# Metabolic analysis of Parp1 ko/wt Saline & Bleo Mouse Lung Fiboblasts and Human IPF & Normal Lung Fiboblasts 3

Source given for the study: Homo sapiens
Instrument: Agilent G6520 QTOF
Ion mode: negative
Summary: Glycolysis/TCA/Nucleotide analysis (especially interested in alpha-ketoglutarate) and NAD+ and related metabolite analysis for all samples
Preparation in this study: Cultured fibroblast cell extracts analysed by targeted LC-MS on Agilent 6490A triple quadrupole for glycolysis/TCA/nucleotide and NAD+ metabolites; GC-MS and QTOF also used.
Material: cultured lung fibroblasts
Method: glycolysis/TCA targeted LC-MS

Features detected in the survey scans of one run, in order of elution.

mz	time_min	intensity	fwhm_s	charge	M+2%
725.514	7.76	8.4e2	30	1	-
709.938	7.76	7.3e2	45	-	-
822.529	7.78	1.7e3	25	1	-
723.496	7.78	9.2e2	25	-	-
599.313	7.78	8.8e2	12	-	-
194.092	7.78	8.8e2	19	-	-
821.519	7.78	8.4e2	20	-	-
305.022	7.78	7.7e2	15	-	-
1036.067	7.78	7.1e2	114	-	-
239.068	7.78	7.0e2	13	-	-
870.616	7.80	9.0e2	17	-	-
724.493	7.80	7.9e2	13	-	-
390.204	7.81	8.0e2	8	-	-
391.210	7.81	7.3e2	8	-	-
796.517	7.83	1.9e3	15	-	-
157.087	7.83	1.0e3	19	-	-
237.089	7.85	1.5e3	27	-	-
172.958	7.86	2.0e3	87	-	-
820.516	7.86	1.3e3	18	-	-
235.180	7.86	1.1e3	17	-	-
223.021	7.86	9.5e2	18	-	-
794.533	7.86	7.8e2	26	-	-
196.074	7.86	7.4e2	8	-	-
150.936	7.88	9.7e2	55	-	-
845.607	7.88	9.1e2	21	-	-
826.556	7.88	8.4e2	21	-	-
181.010	7.88	7.1e2	11	-	-
347.007	7.88	7.0e2	15	-	-
227.201	7.90	1.6e3	14	-	-
792.551	7.90	9.0e2	21	-	-
174.987	7.90	7.5e2	8	-	-
139.983	7.90	7.5e2	21	-	-
421.217	7.91	1.4e3	29	-	-
797.526	7.91	8.8e2	26	-	-
176.988	7.91	8.3e2	57	-	-
800.542	7.95	1.0e3	21	1	-
1034.990	7.95	8.8e2	69	-	-
419.221	7.96	3.2e3	29	-	-
780.027	7.96	9.9e2	119	-	-
701.506	7.96	9.1e2	20	-	-
780.482	7.96	8.4e2	17	-	-
968.997	7.96	7.2e2	74	-	-
999.023	7.96	7.1e2	9	-	-
172.100	8.01	1.6e3	31	-	-
154.946	8.01	1.4e3	59	-	-
393.766	8.01	8.4e2	6	-	-
818.584	8.01	8.0e2	19	-	-
340.993	8.03	7.5e2	5	-	-
249.028	8.03	7.1e2	7	-	-
848.542	8.05	1.0e3	22	1	-
420.225	8.05	9.6e2	24	-	-
177.041	8.05	9.4e2	55	-	-
772.521	8.05	7.7e2	17	1	-
317.121	8.05	7.4e2	9	-	-
999.011	8.05	7.3e2	11	-	-
850.552	8.05	7.1e2	33	1	-
116.074	8.06	1.0e3	15	-	-
237.092	8.06	8.8e2	20	-	-
744.515	8.06	8.0e2	29	1	-
318.095	8.06	7.8e2	19	-	-
774.528	8.08	3.1e3	20	1	-
825.545	8.08	9.3e2	26	1	-
243.085	8.08	7.8e2	15	-	-
369.227	8.10	1.3e3	33	-	-
149.059	8.10	1.0e3	20	-	-
130.087	8.11	1.0e3	65	-	-
222.134	8.15	1.7e3	38	1	-
381.252	8.15	1.2e3	23	-	-
239.063	8.16	9.4e2	19	-	-
131.071	8.18	2.0e3	27	-	-
149.056	8.18	7.5e2	9	-	-
227.200	8.20	1.9e3	23	-	-
235.179	8.20	1.3e3	25	-	-
269.246	8.20	1.2e3	26	-	-
1062.017	8.20	1.2e3	107	-	-
746.503	8.20	1.1e3	18	1	-
826.538	8.21	7.3e2	23	-	-
253.217	8.23	1.5e3	72	1	-
243.178	8.26	1.1e3	12	-	-
187.096	8.26	8.3e2	29	-	-
256.235	8.28	2.9e3	167	-	-
145.090	8.28	8.1e2	8	-	-
524.174	8.30	1.3e3	30	-	-
406.148	8.31	1.7e3	16	1	-
171.137	8.33	1.7e3	35	-	-
223.022	8.33	1.0e3	17	-	-
387.194	8.36	8.5e2	22	-	-
342.998	8.36	8.1e2	8	-	-
143.070	8.36	7.5e2	18	-	-
999.014	8.36	7.3e2	27	-	-
638.252	8.38	8.5e2	25	-	-
464.161	8.38	8.1e2	26	-	-
279.234	8.40	8.4e2	15	-	-
442.124	8.41	8.9e2	34	-	-
482.117	8.43	2.7e3	65	-	-
484.119	8.43	2.2e3	59	-	-
177.041	8.43	1.0e3	27	-	-
184.095	8.45	9.5e2	6	-	-
706.467	8.45	8.3e2	24	-	-
537.157	8.45	7.9e2	22	-	-
289.056	8.45	7.5e2	26	-	-
241.216	8.46	2.4e3	255	-	-
406.150	8.46	1.8e3	16	-	-
1007.992	8.46	9.3e2	14	-	-
444.120	8.46	8.2e2	19	-	-
299.004	8.46	7.9e2	6	-	-
408.144	8.46	7.3e2	14	-	-
154.945	8.48	1.0e3	10	-	-
269.246	8.48	9.6e2	41	-	-
560.148	8.48	8.3e2	34	-	-
268.224	8.48	7.7e2	18	-	-
485.120	8.48	7.4e2	55	-	-
428.176	8.50	7.4e2	29	-	-
462.174	8.51	1.1e3	30	-	-
159.082	8.51	7.7e2	11	-	-
772.242	8.51	7.1e2	28	-	-
536.154	8.55	3.2e3	23	-	-
573.108	8.55	3.1e3	25	1	18
292.072	8.55	1.7e3	18	-	-
557.134	8.55	1.7e3	24	1	-
357.929	8.55	8.0e2	33	-	-
311.169	8.55	7.0e2	41	-	-
136.033	8.56	2.3e3	34	-	-
802.558	8.56	2.0e3	47	-	-
771.239	8.56	1.7e3	26	-	-
306.048	8.56	1.6e3	22	-	-
516.284	8.56	1.6e3	25	1	-
327.029	8.56	1.1e3	23	-	-
343.003	8.56	1.1e3	14	-	-
150.933	8.56	7.5e2	12	-	-
325.031	8.58	2.6e3	30	-	-
193.053	8.58	2.0e3	197	-	-
306.052	8.58	1.4e3	15	-	-
188.102	8.60	1.0e3	25	-	-
341.002	8.61	2.3e3	37	-	-
158.080	8.61	9.5e2	9	-	-
369.227	8.63	2.1e3	37	-	-
803.561	8.63	1.1e3	39	-	-
298.999	8.63	7.1e2	9	-	-
405.205	8.65	1.2e3	24	-	-
176.986	8.65	8.5e2	10	-	-
268.224	8.65	7.4e2	8	-	-
390.211	8.66	1.2e3	15	-	-
387.192	8.66	1.0e3	19	-	-
1008.003	8.66	1.0e3	20	-	-
159.077	8.66	1.0e3	17	-	-
192.066	8.68	2.0e3	29	-	-
188.104	8.68	9.4e2	10	-	-
158.083	8.70	1.2e3	31	-	-
807.994	8.71	1.3e3	8	-	-
414.068	8.71	1.2e3	10	-	-
391.207	8.73	2.1e3	15	-	-
430.041	8.73	1.4e3	10	-	-
189.092	8.73	8.0e2	5	-	-
263.073	8.73	7.2e2	8	-	-
885.546	8.73	7.1e2	17	-	-
495.185	8.73	7.0e2	9	-	-
163.040	8.75	8.9e2	28	-	-
181.964	8.75	8.9e2	15	-	-
392.195	8.75	8.9e2	6	-	-
208.934	8.75	8.1e2	9	-	-
393.090	8.76	2.1e3	19	-	-
74.024	8.76	1.5e3	10	-	-
394.089	8.76	1.1e3	16	-	-
248.040	8.76	8.4e2	18	-	-
269.242	8.78	8.3e2	13	-	-
352.119	8.80	2.7e3	17	-	-
115.073	8.80	1.0e3	11	-	-
286.099	8.80	9.6e2	24	-	-
578.191	8.80	8.3e2	18	-	-
274.053	8.80	7.9e2	10	-	-
381.108	8.81	2.0e3	19	-	-
261.058	8.81	1.8e3	107	-	-
325.017	8.81	1.1e3	8	-	-
288.975	8.81	1.0e3	27	-	-
174.990	8.81	7.7e2	18	-	-
347.000	8.83	2.7e3	18	1	101
117.055	8.83	2.4e3	30	-	-
299.004	8.83	8.7e2	30	-	-
282.250	8.83	7.4e2	13	-	-
408.148	8.85	1.0e3	19	-	-
221.022	8.86	1.1e3	12	-	-
410.127	8.86	7.0e2	14	-	-
538.999	8.88	8.8e2	33	-	-
78.918	8.88	7.3e2	13	-	-
728.989	8.90	1.1e3	8	-	-
727.163	8.91	1.1e3	19	-	-
1003.216	8.93	1.2e3	8	-	-
977.192	8.93	1.1e3	38	-	-
852.178	8.95	1.1e3	39	-	-
914.046	8.95	1.0e3	43	-	-
176.047	8.98	9.9e2	13	-	-
936.591	8.98	8.5e2	8	-	-
602.149	9.00	1.9e3	49	-	-
1023.087	9.00	7.2e2	29	-	-
896.046	9.01	2.9e3	36	-	-
1144.096	9.01	8.6e2	30	1	-
252.020	9.01	7.2e2	7	-	-
125.111	9.03	1.0e3	11	-	-
1007.995	9.03	9.9e2	16	-	-
